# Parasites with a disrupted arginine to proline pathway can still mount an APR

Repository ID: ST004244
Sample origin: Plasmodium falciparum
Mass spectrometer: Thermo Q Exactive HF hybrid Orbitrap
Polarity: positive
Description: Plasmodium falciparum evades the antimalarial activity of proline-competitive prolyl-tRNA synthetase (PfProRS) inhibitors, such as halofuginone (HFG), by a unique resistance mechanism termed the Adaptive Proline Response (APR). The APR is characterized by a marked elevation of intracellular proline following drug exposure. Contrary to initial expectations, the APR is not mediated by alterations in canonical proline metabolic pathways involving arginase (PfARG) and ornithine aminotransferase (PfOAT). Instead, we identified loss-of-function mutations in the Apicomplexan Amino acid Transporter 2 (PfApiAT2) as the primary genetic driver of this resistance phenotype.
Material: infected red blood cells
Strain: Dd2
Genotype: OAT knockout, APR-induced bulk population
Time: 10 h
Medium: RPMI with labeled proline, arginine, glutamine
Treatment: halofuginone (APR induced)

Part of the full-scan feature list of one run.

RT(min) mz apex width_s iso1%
3.39 512.415 5.5e5 16 33
3.39 118.065 5.3e5 3 -
3.39 669.152 3.7e5 3 -
3.40 653.155 3.9e6 27 -
3.40 666.132 7.6e5 20 -
3.40 100.076 3.3e6 6 -
3.40 655.152 1.2e6 26 -
3.40 667.140 9.5e5 23 -
3.41 74.463 5.0e5 7 -
3.41 187.225 4.8e5 4 -
3.42 216.085 7.8e5 10 -
3.44 196.170 3.3e6 4 -
3.44 100.076 3.4e6 5 -
3.44 125.090 1.5e6 2 -
3.45 195.088 7.6e5 5 -
3.46 118.065 5.9e5 6 -
3.46 141.000 5.3e5 13 -
3.48 158.027 1.2e6 1 -
3.49 195.088 9.0e5 4 -
3.50 199.189 5.5e5 2 -
3.51 158.027 1.2e6 2 -
3.52 196.170 3.3e6 4 -
3.52 100.076 3.1e6 2 -
3.52 74.464 3.9e5 2 -
3.53 74.352 1.0e6 17 -
3.53 74.352 6.7e5 9 -
3.54 187.225 6.7e5 6 -
3.54 114.091 3.9e6 2 -
3.55 195.088 9.0e5 4 -
3.56 196.169 3.5e6 4 -
3.56 100.075 3.4e6 3 7
3.56 674.133 5.1e5 13 -
3.58 158.027 1.2e6 4 -
3.59 125.090 6.6e5 1 -
3.60 158.027 1.2e6 1 -
3.60 199.188 6.5e5 7 -
3.62 195.088 1.0e6 3 -
3.63 158.027 1.3e6 3 -
3.63 141.000 4.7e5 2 -
3.64 100.075 3.2e6 2 -
3.65 125.090 7.5e5 4 -
3.66 195.088 8.7e5 2 -
3.67 158.027 1.1e6 3 -
3.68 187.225 8.3e5 4 -
3.68 250.987 8.3e5 7 -
3.69 196.169 3.3e6 2 -
3.69 115.095 2.2e6 6 -
3.69 141.000 4.1e5 3 -
3.70 195.088 9.5e5 4 -
3.71 141.000 4.1e5 1 -
3.72 158.027 1.2e6 1 -
3.72 100.075 3.2e6 2 -
3.72 216.085 7.9e5 11 -
3.72 118.065 6.1e5 6 -
3.73 196.169 3.5e6 2 -
3.74 196.169 3.4e6 2 1
3.75 158.027 1.1e6 2 -
3.75 141.000 4.6e5 2 -
3.75 125.090 1.2e6 2 3
3.76 100.075 3.4e6 4 -
3.77 158.027 1.4e6 2 -
3.77 216.085 8.4e5 3 -
3.77 141.000 4.8e5 2 -
3.79 196.170 3.4e6 3 -
3.79 125.090 1.4e6 2 -
3.80 158.027 1.2e6 3 -
3.81 196.170 3.2e6 2 -
3.81 100.076 3.3e6 2 -
3.82 115.095 1.1e6 3 -
3.82 195.088 9.2e5 3 -
3.83 673.695 4.7e5 20 56
3.83 187.225 1.2e6 3 -
3.83 195.088 9.6e5 4 -
3.83 123.055 4.7e5 1 -
3.85 187.225 1.1e6 4 -
3.86 158.027 1.3e6 4 -
3.87 313.091 4.6e5 12 -
3.87 141.000 4.5e5 6 -
3.88 314.087 8.4e5 12 -
3.90 100.076 3.5e6 3 6
3.90 123.055 3.4e6 2 -
3.90 187.225 1.2e6 4 -
3.90 125.090 1.4e6 17 -
3.90 195.088 9.1e5 1 -
3.90 141.000 4.9e5 3 -
3.90 118.065 5.8e5 5 -
3.90 674.197 3.9e5 19 -
3.91 196.170 3.5e6 8 -
3.91 100.076 3.3e6 2 6
3.91 125.091 1.4e6 1 -
3.91 668.147 7.1e5 14 34
3.94 158.027 1.3e6 3 -
3.94 118.065 5.8e5 3 -
3.94 100.076 3.5e6 3 -
3.94 195.088 9.6e5 3 -
3.95 158.027 1.2e6 1 -
3.96 151.096 9.7e5 2 -
3.97 118.065 5.3e5 1 -
3.97 632.170 1.8e6 7 37
3.97 250.987 1.5e6 45 -
3.97 187.225 1.4e6 2 -
3.97 685.173 1.3e6 7 41
3.97 195.088 8.9e5 2 -
3.97 171.149 3.8e5 81 -
3.98 163.133 3.8e5 7 -
3.99 151.096 1.5e6 2 -
4.00 666.132 5.6e5 7 -
4.01 100.076 3.3e6 4 -
4.01 692.227 1.4e6 5 -
4.01 745.231 9.9e5 5 44
4.01 158.027 1.3e6 3 -
4.01 118.065 5.6e5 2 -
4.02 151.096 1.7e6 3 -
4.02 693.231 5.7e5 5 -
4.02 177.043 3.9e5 24 -
4.02 195.088 8.2e5 4 -
4.04 114.091 1.1e6 3 -
4.06 100.075 3.2e6 3 -
4.06 194.067 4.8e5 3 -
4.08 196.170 3.3e6 10 -
4.08 151.096 1.9e6 3 7
4.08 194.154 3.8e5 4 -
4.09 100.076 3.3e6 6 -
4.10 141.000 4.2e5 3 -
4.11 114.091 8.0e5 2 -
4.12 158.027 1.5e6 4 -
4.12 141.000 5.4e5 3 -
4.12 118.065 6.1e5 8 -
4.12 197.173 4.6e5 8 -
4.13 151.096 1.9e6 1 -
4.13 194.067 6.4e5 5 -
4.14 139.050 1.4e6 1 -
4.15 125.091 1.3e6 1 -
4.15 216.085 7.6e5 5 -
4.15 121.040 1.8e6 2 -
4.16 195.088 7.6e5 1 -
4.16 114.091 6.6e5 4 -
4.17 118.065 5.4e5 2 -
4.17 177.043 5.4e5 9 -
4.17 197.173 4.5e5 16 -
4.18 196.170 3.2e6 3 -
4.18 265.003 6.4e5 54 -
4.21 100.075 3.0e6 2 -
4.21 118.065 5.8e5 2 -
4.21 664.197 7.2e5 5 37
4.22 717.200 4.0e5 5 43
4.23 158.027 1.3e6 4 -
4.23 118.065 6.0e5 2 -
4.23 114.091 4.3e5 1 -
4.25 100.076 3.2e6 2 -
4.25 187.225 2.4e6 6 -
4.25 177.043 5.4e5 2 -
4.25 672.161 4.9e5 7 -
4.26 196.170 3.2e6 2 -
4.27 100.075 3.1e6 3 -
4.27 671.158 1.2e6 7 -
4.27 122.043 3.8e5 9 -
4.28 118.065 6.2e5 3 -
4.28 141.000 5.3e5 1 -
4.29 195.123 5.8e5 1 -
4.29 618.154 2.5e6 7 38
4.29 654.132 1.8e6 7 37
4.29 673.154 3.9e5 7 -
4.29 718.166 3.7e5 5 -
4.30 196.169 3.0e6 5 -
4.30 118.065 7.4e5 2 -
4.30 141.000 5.9e5 6 -
4.31 121.040 3.5e6 3 -
4.31 664.160 1.3e6 6 39
4.31 717.163 8.8e5 5 -
4.32 700.136 5.5e5 5 33
4.32 158.027 1.5e6 2 -
4.34 130.159 8.3e5 7 -
4.35 130.159 8.9e5 1 -
4.35 177.043 7.1e5 6 -
4.36 196.169 3.0e6 1 -
4.39 196.169 3.0e6 2 -
4.39 158.027 1.4e6 1 -
4.39 199.188 6.3e5 6 -
4.39 130.159 1.0e6 2 -
4.40 704.187 8.6e5 4 -
4.40 686.157 4.9e5 4 -
4.40 141.000 6.2e5 1 -
4.41 100.075 3.1e6 3 -
4.41 703.183 2.2e6 4 -
4.41 705.179 6.4e5 4 45
4.41 195.123 3.9e6 11 -
4.41 196.169 3.0e6 2 -
4.41 648.165 6.2e5 4 40
4.43 141.000 6.5e5 2 -
4.43 177.043 6.3e5 5 -
4.43 202.216 5.2e5 2 -
4.43 130.159 1.4e6 3 -
4.43 217.104 3.7e5 10 -
4.44 250.987 1.1e6 29 3
4.45 196.169 2.9e6 1 -
4.45 298.096 2.9e6 7 -
4.45 288.289 2.2e6 5 -
4.45 314.091 1.6e6 7 12
4.47 141.000 7.5e5 3 -
